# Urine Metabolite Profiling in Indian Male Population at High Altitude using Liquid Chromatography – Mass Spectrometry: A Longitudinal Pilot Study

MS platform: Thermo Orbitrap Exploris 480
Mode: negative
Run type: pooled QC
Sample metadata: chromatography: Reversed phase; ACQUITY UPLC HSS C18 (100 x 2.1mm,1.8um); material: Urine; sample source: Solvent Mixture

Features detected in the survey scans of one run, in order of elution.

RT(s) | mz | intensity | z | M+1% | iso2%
470 | 359.1697 | 9.5e6 | 1 | 22 | -
470 | 443.2552 | 8.6e6 | - | - | -
470 | 493.2788 | 7.9e6 | - | - | -
470 | 309.1696 | 6.9e6 | - | - | -
470 | 415.2144 | 6.1e6 | 1 | 19 | -
470 | 237.0323 | 5.8e6 | - | - | -
470 | 533.3310 | 2.0e6 | - | - | -
471 | 311.1853 | 1.7e7 | 1 | 16 | -
471 | 193.0863 | 1.6e7 | - | - | -
471 | 445.2427 | 1.4e7 | - | - | -
471 | 471.2218 | 6.6e6 | 1 | 26 | -
471 | 183.1020 | 6.2e6 | - | - | -
471 | 199.0968 | 6.2e6 | 1 | 19 | -
471 | 313.1468 | 5.7e6 | 1 | 20 | -
471 | 369.2267 | 5.2e6 | 1 | 30 | -
471 | 313.2009 | 4.1e6 | - | - | -
471 | 501.2230 | 3.9e6 | - | - | -
471 | 285.1333 | 2.5e6 | - | - | -
471 | 145.0502 | 2.3e6 | - | - | -
472 | 241.1436 | 1.4e7 | 1 | 17 | -
472 | 300.1805 | 6.6e6 | - | - | -
472 | 437.0531 | 5.1e6 | 1 | 27 | -
472 | 197.1539 | 4.8e6 | - | - | -
472 | 397.2579 | 4.0e6 | - | - | -
472 | 457.2425 | 3.8e6 | - | - | -
472 | 531.2794 | 3.5e6 | 1 | 32 | -
472 | 265.1434 | 3.5e6 | - | - | -
472 | 385.1312 | 2.9e6 | - | - | -
472 | 215.0917 | 2.1e6 | - | - | -
472 | 339.2163 | 2.1e6 | - | - | -
472 | 477.2587 | 2.0e6 | - | - | -
472 | 505.3364 | 1.9e6 | - | - | -
473 | 441.2113 | 1.5e7 | 1 | 22 | -
473 | 453.2113 | 1.1e7 | 1 | 24 | -
473 | 347.1697 | 7.2e6 | - | - | -
473 | 448.3053 | 4.7e6 | - | - | -
473 | 228.1596 | 4.4e6 | - | - | -
473 | 335.1853 | 4.3e6 | - | - | -
473 | 265.1071 | 4.3e6 | - | - | -
473 | 337.2009 | 4.0e6 | - | - | -
473 | 348.1261 | 3.3e6 | - | - | -
473 | 325.1645 | 3.3e6 | - | - | -
473 | 267.1591 | 2.9e6 | - | - | -
473 | 326.1419 | 2.7e6 | - | - | -
473 | 211.1332 | 2.3e6 | - | - | -
473 | 353.2318 | 1.9e6 | - | - | -
474 | 495.2580 | 1.5e7 | 1 | 26 | -
474 | 252.1595 | 1.4e7 | - | - | -
474 | 224.0610 | 1.4e7 | 2 | 22 | -
474 | 243.1592 | 1.4e7 | 1 | 18 | -
474 | 119.0347 | 1.3e7 | - | - | -
474 | 229.0349 | 4.6e6 | - | - | -
474 | 151.0607 | 4.0e6 | - | - | -
474 | 253.1071 | 2.6e6 | - | - | -
474 | 767.3841 | 2.2e6 | - | - | -
474 | 391.1748 | 2.1e6 | - | - | -
474 | 269.1748 | 2.1e6 | - | - | -
474 | 391.2110 | 2.0e6 | - | - | -
475 | 791.4195 | 1.8e7 | 1 | 47 | 12
475 | 491.2843 | 1.5e7 | 1 | 30 | -
475 | 431.1825 | 9.1e6 | 1 | 26 | 31
475 | 209.1539 | 5.6e6 | - | - | -
475 | 259.1904 | 5.5e6 | - | - | -
475 | 767.4195 | 4.2e6 | 1 | 45 | -
475 | 755.4198 | 4.2e6 | 1 | 32 | -
475 | 463.1931 | 2.6e6 | - | - | -
475 | 453.1645 | 2.4e6 | - | - | -
476 | 271.1540 | 1.6e7 | 1 | 12 | -
476 | 177.0551 | 9.3e6 | - | - | -
476 | 323.0219 | 6.3e6 | - | - | -
476 | 809.4299 | 4.0e6 | 1 | 40 | -
476 | 743.4199 | 3.3e6 | - | - | -
476 | 459.2581 | 2.7e6 | 1 | 35 | -
476 | 383.2424 | 2.1e6 | - | - | -
476 | 361.1852 | 1.9e6 | - | - | -
477 | 254.1752 | 1.7e7 | - | - | -
477 | 439.2684 | 2.8e6 | 1 | 28 | -
477 | 393.2268 | 2.1e6 | - | - | -
477 | 226.3900 | 2.1e6 | - | - | -
478 | 382.1315 | 2.5e6 | - | - | -
478 | 381.2267 | 2.2e6 | - | - | -
479 | 285.2061 | 5.6e6 | - | - | -
479 | 358.1679 | 4.0e6 | - | - | -
479 | 385.1853 | 3.5e6 | - | - | -
479 | 281.1384 | 2.6e6 | - | - | -
479 | 103.0399 | 2.1e6 | - | - | -
479 | 341.1414 | 2.1e6 | - | - | -
480 | 373.2216 | 1.2e7 | 1 | 23 | -
480 | 473.2741 | 9.3e6 | 1 | 23 | -
480 | 373.1853 | 9.2e6 | 1 | 25 | -
480 | 383.2060 | 5.9e6 | - | - | -
480 | 414.1495 | 4.8e6 | - | - | -
480 | 232.0583 | 3.3e6 | - | - | -
480 | 288.1594 | 2.1e6 | - | - | -
481 | 238.0765 | 6.7e6 | - | - | -
481 | 447.2582 | 5.0e6 | 1 | 24 | -
481 | 748.3532 | 2.7e6 | - | - | -
482 | 119.0347 | 1.4e7 | 1 | 7 | -
482 | 128.0350 | 1.3e7 | - | - | -
482 | 255.1592 | 1.0e7 | 1 | 18 | -
482 | 112.9853 | 5.3e6 | - | - | -
482 | 313.1645 | 2.5e6 | - | - | -
483 | 236.1045 | 1.7e7 | - | - | -
483 | 329.1513 | 1.6e7 | 1 | 17 | 34
483 | 221.1538 | 1.1e7 | - | - | -
483 | 663.3550 | 5.1e6 | - | - | -
483 | 183.1383 | 4.8e6 | - | - | -
483 | 220.1459 | 2.7e6 | - | - | -
484 | 471.2404 | 1.6e7 | 1 | 30 | 4
484 | 409.1853 | 6.9e6 | 1 | 25 | -
484 | 341.1955 | 5.2e6 | - | - | -
484 | 350.1959 | 3.1e6 | 1 | 21 | -
484 | 423.2735 | 2.8e6 | - | - | -
484 | 605.3308 | 2.4e6 | - | - | -
485 | 119.0347 | 1.3e7 | 1 | 7 | -
485 | 201.8012 | 8.7e6 | - | - | -
485 | 739.3531 | 3.3e6 | 1 | 41 | -
485 | 311.2217 | 2.7e6 | - | - | -
485 | 161.0449 | 2.2e6 | - | - | -
485 | 386.2250 | 2.1e6 | - | - | -
485 | 427.1310 | 2.0e6 | - | - | -
486 | 223.1331 | 1.2e7 | - | - | -
486 | 744.4236 | 4.2e6 | - | - | -
486 | 289.1047 | 2.3e6 | - | - | -
486 | 326.1962 | 2.3e6 | - | - | -
486 | 226.3882 | 2.2e6 | - | - | -
487 | 257.1748 | 1.3e7 | 1 | 15 | -
487 | 333.2059 | 1.2e7 | 1 | 16 | -
487 | 399.2008 | 5.7e6 | 1 | 28 | -
487 | 327.1801 | 4.4e6 | - | - | -
487 | 433.1981 | 4.3e6 | 1 | 41 | 45
487 | 767.4018 | 4.2e6 | 1 | 54 | -
487 | 343.2112 | 3.8e6 | 1 | 19 | -
487 | 429.9606 | 3.0e6 | - | - | -
487 | 427.9636 | 2.9e6 | - | - | -
487 | 795.4511 | 2.2e6 | - | - | -
488 | 385.2216 | 6.7e6 | - | - | -
488 | 283.1904 | 4.0e6 | - | - | -
488 | 591.3517 | 3.4e6 | 1 | 49 | -
488 | 281.1748 | 3.1e6 | - | - | -
488 | 133.0503 | 3.0e6 | - | - | -
489 | 313.1104 | 1.4e7 | 1 | 16 | 6
489 | 273.1697 | 6.0e6 | 1 | 16 | -
489 | 129.0190 | 3.1e6 | - | - | -
489 | 209.1175 | 2.4e6 | - | - | -
489 | 247.1329 | 2.3e6 | - | - | -
490 | 164.8355 | 1.0e7 | - | - | -
490 | 201.1124 | 7.4e6 | - | - | -
490 | 269.1748 | 3.5e6 | 1 | 13 | -
490 | 503.2844 | 2.4e6 | 1 | 33 | -
491 | 361.2217 | 1.5e7 | 1 | 20 | -
491 | 151.0066 | 2.9e6 | - | - | -
491 | 181.0711 | 2.6e6 | - | - | -
492 | 162.0224 | 1.5e7 | 1 | 5 | -
492 | 128.0350 | 1.4e7 | - | - | -
492 | 210.0764 | 7.7e6 | 1 | 9 | -
492 | 297.1696 | 3.3e6 | - | - | -
492 | 416.1652 | 2.1e6 | - | - | -
493 | 387.2373 | 3.7e6 | 1 | 23 | -
493 | 327.1624 | 2.9e6 | 1 | 17 | -
493 | 158.8461 | 2.6e6 | - | - | -
494 | 239.1279 | 3.8e6 | - | - | -
494 | 399.2372 | 3.4e6 | 1 | 26 | -
494 | 425.2891 | 2.2e6 | - | - | -
494 | 195.1383 | 2.1e6 | - | - | -
496 | 201.8012 | 9.8e6 | - | - | -
496 | 126.0306 | 6.3e6 | - | - | -
497 | 401.1259 | 5.0e6 | 1 | 25 | -
497 | 384.1835 | 3.8e6 | 1 | 25 | -
497 | 293.1785 | 2.6e6 | - | - | -
498 | 168.9887 | 3.8e6 | - | - | -
499 | 352.2115 | 2.5e6 | - | - | -
500 | 201.8012 | 9.7e6 | - | - | -
500 | 313.2373 | 7.3e6 | 1 | 16 | -
501 | 164.8355 | 1.5e7 | - | - | -
501 | 375.2373 | 7.7e6 | 1 | 24 | -
501 | 134.0608 | 5.2e6 | - | - | -
501 | 193.8148 | 4.3e6 | - | - | -
502 | 179.0536 | 8.6e6 | - | - | -
502 | 283.1904 | 2.0e6 | - | - | -
503 | 471.2404 | 9.2e6 | 1 | 25 | -
503 | 411.2372 | 2.3e6 | 1 | 23 | -
505 | 119.0348 | 1.3e7 | - | - | -
505 | 461.2376 | 4.7e6 | 1 | 26 | -
505 | 410.1991 | 4.5e6 | - | - | -
506 | 447.2371 | 9.4e6 | 1 | 27 | 6
506 | 112.9854 | 3.9e6 | - | - | -
506 | 483.2137 | 2.4e6 | 1 | 20 | 25
507 | 151.0607 | 3.6e6 | - | - | -
507 | 158.8461 | 3.4e6 | - | - | -
508 | 164.8355 | 1.7e7 | - | - | -
508 | 512.2668 | 1.6e7 | 1 | 31 | 5
508 | 397.2038 | 2.3e6 | 1 | 24 | -
510 | 134.0608 | 5.4e6 | - | - | -
510 | 199.0968 | 5.1e6 | - | - | -
511 | 168.9887 | 3.8e6 | - | - | -
512 | 193.8149 | 4.8e6 | - | - | -
512 | 128.0350 | 1.3e7 | 1 | 8 | -
512 | 389.2530 | 3.2e6 | 1 | 27 | -
512 | 157.0501 | 2.9e6 | 1 | 15 | -
514 | 899.5128 | 1.4e7 | 1 | 59 | 17
514 | 507.2111 | 5.1e6 | 1 | 27 | 38
514 | 159.0657 | 4.5e6 | - | - | -
514 | 921.4948 | 2.2e6 | - | - | -
514 | 161.0450 | 2.2e6 | - | - | -
515 | 517.2399 | 3.5e6 | 1 | 35 | -
517 | 201.8012 | 1.2e7 | - | - | -
517 | 311.1675 | 3.5e6 | - | - | -
517 | 151.0607 | 3.5e6 | - | - | -
518 | 112.9853 | 3.8e6 | - | - | -
519 | 119.0347 | 1.4e7 | - | - | -
519 | 128.0350 | 1.4e7 | - | - | -
519 | 134.0608 | 5.7e6 | - | - | -
520 | 159.0657 | 4.0e6 | 1 | 13 | -
520 | 158.8461 | 3.7e6 | - | - | -
521 | 164.8355 | 1.7e7 | - | - | -
522 | 128.0350 | 1.4e7 | - | - | -
522 | 173.0813 | 4.7e6 | - | - | -
522 | 177.0398 | 2.3e6 | - | - | -
523 | 159.0657 | 4.2e6 | - | - | -
526 | 128.0350 | 1.4e7 | - | - | -
526 | 179.0536 | 8.0e6 | - | - | -
526 | 151.0607 | 3.4e6 | - | - | -
528 | 126.0306 | 5.9e6 | - | - | -
528 | 166.8325 | 2.0e6 | - | - | -
529 | 196.8106 | 2.5e6 | - | - | -
530 | 129.0190 | 3.1e6 | - | - | -
531 | 157.0501 | 2.9e6 | - | - | -
531 | 147.0294 | 2.1e6 | - | - | -
532 | 179.0536 | 7.7e6 | - | - | -
532 | 193.8149 | 6.2e6 | - | - | -
533 | 128.0350 | 1.4e7 | - | - | -
533 | 199.0968 | 4.6e6 | - | - | -
533 | 144.0661 | 2.8e6 | - | - | -
534 | 119.0347 | 1.4e7 | - | - | -
534 | 151.0607 | 3.6e6 | 1 | 10 | -
534 | 129.0190 | 3.0e6 | - | - | -
535 | 168.0296 | 2.0e6 | - | - | -
536 | 201.8012 | 1.3e7 | - | - | -
536 | 201.1124 | 5.9e6 | - | - | -
536 | 112.9853 | 3.3e6 | - | - | -
537 | 805.5765 | 9.2e6 | - | - | -
537 | 159.0657 | 3.7e6 | - | - | -
540 | 187.0969 | 9.0e6 | - | - | -
542 | 181.0710 | 2.0e6 | - | - | -
543 | 173.0812 | 4.1e6 | - | - | -
543 | 129.0190 | 2.6e6 | - | - | -
543 | 112.0514 | 2.4e6 | - | - | -
545 | 128.0350 | 1.3e7 | - | - | -
545 | 159.0657 | 4.2e6 | - | - | -
545 | 144.0661 | 2.6e6 | 1 | 8 | -
548 | 187.0969 | 8.9e6 | - | - | -
548 | 795.5477 | 6.7e6 | - | - | -
548 | 199.0968 | 4.6e6 | - | - | -
548 | 151.0607 | 3.4e6 | - | - | -
548 | 250.1438 | 2.6e6 | 1 | 18 | -
549 | 168.9887 | 4.8e6 | - | - | -
549 | 157.0500 | 2.7e6 | - | - | -
550 | 128.0350 | 1.5e7 | - | - | -
550 | 806.5795 | 2.7e6 | 1 | 30 | -
551 | 193.8148 | 6.6e6 | - | - | -
551 | 112.9853 | 3.1e6 | - | - | -
552 | 797.5444 | 2.2e6 | - | - | -
553 | 144.0661 | 2.4e6 | - | - | -
553 | 145.0502 | 2.1e6 | 1 | 11 | -
554 | 129.0190 | 2.9e6 | - | - | -
555 | 187.0969 | 8.5e6 | - | - | -
555 | 173.0813 | 4.5e6 | - | - | -
555 | 159.0657 | 4.3e6 | - | - | -
555 | 830.5887 | 3.3e6 | - | - | -
556 | 168.9887 | 5.2e6 | - | - | -
557 | 794.5443 | 1.4e7 | - | - | -
557 | 134.0608 | 5.8e6 | - | - | -
557 | 181.8368 | 2.9e6 | - | - | -
558 | 199.0968 | 3.7e6 | - | - | -
558 | 133.0503 | 2.3e6 | - | - | -
559 | 164.8355 | 1.5e7 | - | - | -
559 | 193.8149 | 8.5e6 | - | - | -
559 | 151.0066 | 2.7e6 | - | - | -
560 | 796.5404 | 4.6e6 | - | - | -
562 | 179.0536 | 8.7e6 | - | - | -
562 | 198.8076 | 4.0e6 | 1 | 13 | -
562 | 112.9853 | 3.9e6 | - | - | -
562 | 820.5599 | 2.5e6 | 1 | 72 | -
562 | 207.8359 | 2.3e6 | - | - | -
563 | 119.0348 | 1.3e7 | - | - | -
565 | 151.0607 | 3.4e6 | - | - | -
566 | 168.9887 | 6.5e6 | - | - | -
566 | 153.8681 | 2.3e6 | - | - | -
566 | 147.0294 | 2.1e6 | - | - | -
568 | 159.0657 | 4.1e6 | - | - | -
568 | 198.8076 | 4.0e6 | 1 | 16 | -
568 | 161.0449 | 2.2e6 | - | - | -
569 | 128.0350 | 1.4e7 | - | - | -
569 | 179.8397 | 2.8e6 | - | - | -
569 | 134.8943 | 2.8e6 | - | - | -
570 | 129.0190 | 2.7e6 | - | - | -
571 | 257.8181 | 3.3e6 | - | - | -
571 | 160.0610 | 1.9e6 | - | - | -
573 | 185.0813 | 2.4e6 | - | - | -
574 | 119.0347 | 1.2e7 | - | - | -
574 | 151.0607 | 3.4e6 | - | - | -
574 | 414.0836 | 2.5e6 | - | - | -
574 | 205.8388 | 2.4e6 | - | - | -
575 | 112.9853 | 3.2e6 | - | - | -
576 | 128.0350 | 1.2e7 | - | - | -
576 | 153.8681 | 5.6e6 | - | - | -
576 | 134.8943 | 5.3e6 | - | - | -
576 | 408.0489 | 4.0e6 | - | - | -
576 | 255.8211 | 3.6e6 | - | - | -
578 | 126.0306 | 4.0e6 | - | - | -
579 | 173.0813 | 3.6e6 | - | - | -
579 | 116.9283 | 2.4e6 | - | - | -
582 | 155.8651 | 6.2e6 | - | - | -
583 | 406.0518 | 1.1e7 | - | - | -
583 | 100.9334 | 3.5e6 | - | - | -
584 | 404.0549 | 1.1e7 | - | - | -
585 | 172.8419 | 2.5e6 | - | - | -
586 | 201.8012 | 1.6e7 | - | - | -
587 | 115.9204 | 2.9e6 | - | - | -
587 | 372.1414 | 2.1e6 | - | - | -
588 | 153.8681 | 1.2e7 | - | - | -
588 | 179.0536 | 6.0e6 | - | - | -
588 | 136.8914 | 5.5e6 | - | - | -
588 | 212.9784 | 4.0e6 | - | - | -
588 | 126.0306 | 2.8e6 | - | - | -
589 | 135.8944 | 2.8e6 | - | - | -
589 | 362.1127 | 2.3e6 | - | - | -
590 | 112.9853 | 3.4e6 | - | - | -
591 | 119.0347 | 6.9e6 | - | - | -
591 | 132.8998 | 2.3e6 | - | - | -
592 | 136.8912 | 1.7e7 | - | - | -
592 | 429.1932 | 8.3e6 | 1 | 24 | -
592 | 490.1094 | 7.1e6 | 1 | 23 | -
592 | 325.1831 | 5.5e6 | 1 | 15 | -
592 | 198.8076 | 4.6e6 | 1 | 15 | 49
592 | 365.2448 | 4.2e6 | - | - | -
592 | 196.8106 | 3.9e6 | 1 | 17 | -
592 | 169.8329 | 3.1e6 | - | - | -
592 | 132.8675 | 2.9e6 | - | - | -
592 | 164.8389 | 2.7e6 | - | - | -
592 | 466.1331 | 2.6e6 | 1 | 29 | 48
592 | 265.1468 | 2.6e6 | - | - | -
592 | 203.0011 | 2.5e6 | - | - | -
592 | 172.9907 | 2.5e6 | - | - | -
593 | 193.8149 | 8.8e6 | - | - | -
593 | 492.1063 | 8.2e6 | 1 | 20 | 28
593 | 187.0064 | 7.7e6 | 1 | 7 | 5
593 | 135.8944 | 6.6e6 | 1 | 8 | 33
596 | 100.9334 | 9.5e6 | - | - | -
596 | 116.9283 | 4.4e6 | - | - | -
597 | 115.9204 | 5.9e6 | - | - | -
598 | 119.0347 | 6.1e6 | - | - | -
598 | 144.9230 | 2.2e6 | - | - | -
598 | 151.0607 | 1.9e6 | - | - | -
598 | 414.0837 | 1.9e6 | 1 | 13 | 62
599 | 116.9283 | 4.6e6 | - | - | -
599 | 362.1127 | 2.8e6 | 1 | 17 | 38
600 | 404.0549 | 8.5e6 | 1 | 15 | 107
601 | 160.8414 | 1.5e7 | - | - | -
601 | 155.8651 | 1.2e7 | - | - | -
601 | 408.0489 | 2.9e6 | 1 | 16 | 11
601 | 372.1414 | 2.9e6 | - | - | -
601 | 157.8620 | 2.1e6 | - | - | -
602 | 136.8913 | 1.0e7 | - | - | -
602 | 144.9230 | 2.4e6 | - | - | -
603 | 100.9334 | 1.2e7 | - | - | -
603 | 115.9205 | 5.7e6 | - | - | -
603 | 154.8682 | 2.4e6 | - | - | -
604 | 168.9887 | 1.2e7 | - | - | -
604 | 212.9784 | 5.1e6 | - | - | -
604 | 116.9283 | 4.2e6 | - | - | -
605 | 416.0729 | 3.8e6 | 1 | 17 | 104
605 | 355.1568 | 3.5e6 | 1 | 13 | -
605 | 374.1306 | 3.3e6 | 1 | 24 | 36
607 | 128.0350 | 6.0e6 | - | - | -
607 | 119.0347 | 5.7e6 | - | - | -
607 | 154.8682 | 2.2e6 | - | - | -
608 | 136.8913 | 1.0e7 | - | - | -
609 | 153.8681 | 1.8e7 | - | - | -
609 | 406.0519 | 7.1e6 | 1 | 13 | 35
610 | 404.0549 | 7.6e6 | - | - | -
610 | 362.1127 | 2.8e6 | - | - | -
610 | 372.1415 | 2.6e6 | - | - | -
611 | 100.9334 | 1.5e7 | - | - | -
611 | 144.9230 | 3.0e6 | - | - | -
612 | 115.9205 | 7.2e6 | - | - | -
613 | 168.9887 | 1.3e7 | - | - | -
614 | 201.8012 | 1.6e7 | - | - | -
614 | 160.8414 | 1.5e7 | - | - | -
614 | 136.8913 | 1.3e7 | - | - | -
614 | 212.9784 | 5.4e6 | - | - | -
614 | 172.8419 | 3.5e6 | - | - | -
614 | 174.8389 | 2.7e6 | - | - | -
615 | 212.0014 | 2.2e6 | - | - | -
616 | 116.9283 | 4.4e6 | - | - | -
616 | 112.9854 | 3.3e6 | - | - | -
616 | 144.9230 | 3.0e6 | - | - | -
617 | 135.8943 | 7.4e6 | - | - | -
617 | 132.8998 | 3.6e6 | - | - | -
